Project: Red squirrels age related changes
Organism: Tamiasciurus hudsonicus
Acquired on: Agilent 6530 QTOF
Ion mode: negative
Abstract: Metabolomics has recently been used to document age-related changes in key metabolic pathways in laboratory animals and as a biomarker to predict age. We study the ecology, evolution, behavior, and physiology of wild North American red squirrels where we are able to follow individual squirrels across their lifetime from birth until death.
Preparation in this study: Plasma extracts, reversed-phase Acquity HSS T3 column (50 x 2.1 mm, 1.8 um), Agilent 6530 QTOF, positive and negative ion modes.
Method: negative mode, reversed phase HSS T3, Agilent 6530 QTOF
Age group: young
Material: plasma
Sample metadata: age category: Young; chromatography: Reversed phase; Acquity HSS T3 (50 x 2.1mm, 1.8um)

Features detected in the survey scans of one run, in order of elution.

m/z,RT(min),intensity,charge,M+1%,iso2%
195.066,7.57,1.3e3,-,-,-
184.098,7.61,2.0e3,-,-,-
250.010,7.64,1.2e3,-,-,-
233.021,7.65,1.8e3,-,-,-
222.991,7.66,1.5e3,-,-,-
245.091,7.67,1.6e3,-,-,-
337.149,7.71,1.8e3,-,-,-
263.113,7.71,2.2e3,1,18,-
411.108,7.74,1.4e3,-,-,-
421.136,7.75,3.2e3,-,-,-
375.131,7.75,2.1e3,1,26,-
242.944,7.76,1.6e3,-,-,-
190.928,7.77,1.6e3,-,-,-
145.042,7.81,7.3e3,1,13,-
144.045,7.82,1.2e3,-,-,-
297.098,7.85,4.1e3,1,18,-
469.115,7.86,3.3e3,1,28,-
291.108,7.86,2.4e3,-,-,-
442.135,7.86,2.3e3,-,-,-
207.932,7.86,1.4e3,-,-,-
401.181,7.87,2.6e3,1,25,-
274.069,7.87,1.8e3,-,-,-
186.114,7.87,1.7e3,-,-,-
207.079,7.89,2.6e3,-,-,-
279.123,7.89,1.8e3,-,-,-
215.092,7.91,1.7e3,-,-,-
172.097,7.91,1.2e3,-,-,-
336.108,7.94,3.5e3,-,-,-
178.977,7.95,2.2e3,-,-,-
498.255,7.97,2.5e3,1,22,-
363.070,8.01,2.4e3,-,-,-
353.041,8.01,1.4e3,-,-,-
442.135,8.02,1.5e3,-,-,-
197.023,8.06,1.5e3,-,-,-
173.081,8.08,1.8e3,-,-,-
196.025,8.08,1.8e3,-,-,-
412.087,8.09,1.7e3,1,23,-
313.081,8.11,1.8e3,-,-,-
195.065,8.11,1.6e3,-,-,-
163.040,8.17,1.8e3,-,-,-
399.166,8.17,1.7e3,-,-,-
361.149,8.21,2.3e3,1,24,-
180.973,8.27,2.0e3,-,-,-
102.957,8.34,1.7e3,-,-,-
371.095,8.36,1.9e3,-,-,-
245.048,8.37,2.0e3,-,-,-
203.115,8.39,1.3e3,-,-,-
205.012,8.40,1.6e3,-,-,-
575.198,8.41,3.0e3,1,31,-
297.038,8.41,2.0e3,-,-,-
222.000,8.42,1.4e3,-,-,-
194.983,8.43,1.9e3,-,-,-
255.824,8.44,1.6e3,-,-,-
236.092,8.45,1.7e3,-,-,-
145.087,8.46,1.9e3,-,-,-
195.063,8.46,1.5e3,-,-,-
371.096,8.49,1.4e3,-,-,-
175.023,8.50,3.1e3,-,-,-
207.834,8.50,1.6e3,-,-,-
242.943,8.52,1.2e3,-,-,-
179.054,8.55,1.5e3,-,-,-
171.065,8.57,2.0e3,-,-,-
174.055,8.58,2.9e3,-,-,-
401.181,8.58,1.2e3,-,-,-
481.109,8.61,4.1e3,-,-,-
471.075,8.61,2.5e3,-,-,-
782.221,8.62,2.0e3,-,-,-
491.062,8.62,1.4e3,1,35,28
476.095,8.62,1.3e3,-,-,-
843.217,8.62,1.2e3,-,-,-
244.119,8.62,1.2e3,-,-,-
509.971,8.63,4.4e3,-,-,-
508.976,8.63,3.4e3,-,-,-
775.227,8.63,3.2e3,1,52,20
894.314,8.64,1.4e3,2,95,-
471.008,8.65,3.4e3,-,-,-
221.133,8.65,3.3e3,1,21,-
443.106,8.65,1.8e3,-,-,-
347.304,8.65,1.7e3,-,-,-
445.061,8.65,1.5e3,1,38,-
693.618,8.66,5.7e3,-,-,-
143.086,8.66,4.7e3,-,-,-
283.134,8.66,3.1e3,1,18,-
408.130,8.66,2.0e3,1,28,-
435.163,8.66,1.7e3,1,28,-
696.299,8.66,1.3e3,-,-,-
817.144,8.67,5.5e3,-,-,-
391.139,8.67,4.8e3,1,21,-
473.006,8.67,2.7e3,1,22,23
729.233,8.67,1.6e3,1,49,-
383.283,8.67,1.4e3,-,-,-
755.246,8.67,1.3e3,1,58,-
820.139,8.68,2.4e3,-,-,-
791.200,8.68,1.5e3,1,48,-
510.974,8.68,1.2e3,-,-,-
779.247,8.69,1.7e3,1,43,-
479.112,8.69,1.3e3,-,-,-
441.123,8.70,1.5e3,1,27,-
831.227,8.70,1.2e3,-,-,-
781.223,8.71,4.6e3,-,-,-
475.092,8.71,4.5e3,-,-,-
783.177,8.71,1.4e3,1,47,-
565.987,8.71,1.4e3,-,-,-
543.084,8.71,1.2e3,-,-,-
481.110,8.72,4.6e3,1,27,-
405.091,8.72,3.7e3,1,23,-
771.216,8.72,2.3e3,-,-,-
471.075,8.73,2.6e3,-,-,-
543.079,8.73,1.4e3,-,-,-
187.098,8.74,1.7e3,-,-,-
204.066,8.77,6.6e3,1,15,-
399.164,8.78,1.2e3,-,-,-
178.977,8.79,2.0e3,-,-,-
379.080,8.82,1.8e3,-,-,-
369.051,8.82,1.2e3,-,-,-
405.117,8.83,2.0e3,-,-,-
145.086,8.86,2.1e3,-,-,-
151.040,8.87,1.9e3,-,-,-
217.108,8.88,2.0e3,-,-,-
304.081,8.88,1.3e3,-,-,-
289.123,8.88,1.3e3,-,-,-
275.103,8.91,2.5e3,-,-,-
257.819,8.92,1.9e3,-,-,-
359.129,8.92,1.3e3,-,-,-
325.093,8.98,1.8e3,-,-,-
207.051,8.98,1.7e3,-,-,-
197.023,8.99,1.2e3,-,-,-
179.055,9.00,1.3e3,-,-,-
242.944,9.02,1.3e3,-,-,-
507.992,9.06,1.2e3,1,37,108
393.156,9.06,1.2e3,-,-,-
483.124,9.07,3.8e3,1,28,-
473.021,9.07,1.8e3,-,-,-
477.108,9.07,2.2e3,1,37,-
348.318,9.07,1.5e3,-,-,-
475.022,9.07,1.4e3,-,-,-
775.247,9.07,1.3e3,-,-,-
473.094,9.08,2.1e3,1,29,40
957.970,9.09,1.1e3,-,-,-
242.942,9.11,1.4e3,-,-,-
255.823,9.14,1.7e3,-,-,-
203.128,9.20,1.4e3,-,-,-
363.182,9.28,1.5e3,-,-,-
179.045,9.30,1.3e3,-,-,-
425.182,9.42,4.7e3,1,32,9
349.106,9.47,2.5e3,1,23,36
313.130,9.47,1.9e3,-,-,-
345.135,9.56,2.0e3,1,29,-
220.060,9.60,1.6e3,-,-,-
207.051,9.62,1.5e3,-,-,-
347.149,9.64,1.2e3,-,-,-
345.152,9.66,2.0e3,-,-,-
175.097,9.70,1.7e3,-,-,-
319.140,9.70,1.4e3,-,-,-
230.081,9.77,2.2e3,-,-,-
357.191,9.86,2.4e3,1,17,-
347.162,9.87,4.7e3,1,22,37
217.108,9.87,1.1e3,-,-,-
429.214,9.90,2.5e3,1,16,-
197.023,9.94,1.2e3,-,-,-
179.055,9.97,1.5e3,-,-,-
525.234,9.97,1.6e3,1,29,-
242.944,10.09,1.7e3,-,-,-
523.218,10.15,1.9e3,1,39,-
218.045,10.21,1.8e3,-,-,-
345.155,10.23,5.3e3,1,18,-
145.086,10.32,3.7e3,-,-,-
321.155,10.33,7.3e3,1,15,-
219.846,10.36,1.2e3,-,-,-
353.181,10.44,1.8e3,-,-,-
248.961,10.54,1.2e3,-,-,-
235.924,10.55,1.2e3,-,-,-
261.135,10.56,1.2e3,-,-,-
309.170,10.57,2.5e3,-,-,-
209.833,10.58,1.1e3,-,-,-
221.946,10.59,1.3e3,-,-,-
203.128,10.65,1.3e3,-,-,-
247.022,10.66,5.8e3,1,13,-
381.060,10.67,2.0e3,1,29,-
523.218,10.67,1.3e3,-,-,-
236.993,10.67,4.2e3,1,8,35
135.045,10.67,2.4e3,-,-,-
264.012,10.68,2.0e3,-,-,-
473.145,10.71,1.6e3,1,19,-
248.132,10.72,1.3e3,-,-,-
302.106,10.73,1.4e3,-,-,-
525.234,10.75,1.9e3,-,-,-
179.041,10.76,2.0e3,-,-,-
487.306,10.82,1.4e3,1,40,51
309.077,10.82,6.3e3,1,27,-
782.384,10.84,1.6e3,1,51,-
313.130,10.86,5.1e3,1,19,-
179.055,10.88,1.2e3,-,-,-
164.927,10.88,1.9e3,-,-,-
363.181,10.88,1.3e3,-,-,-
248.960,10.88,1.2e3,-,-,-
425.145,10.93,4.7e3,1,23,-
515.286,10.94,1.7e3,-,-,-
209.079,10.95,5.9e3,1,11,-
319.140,10.95,2.0e3,-,-,-
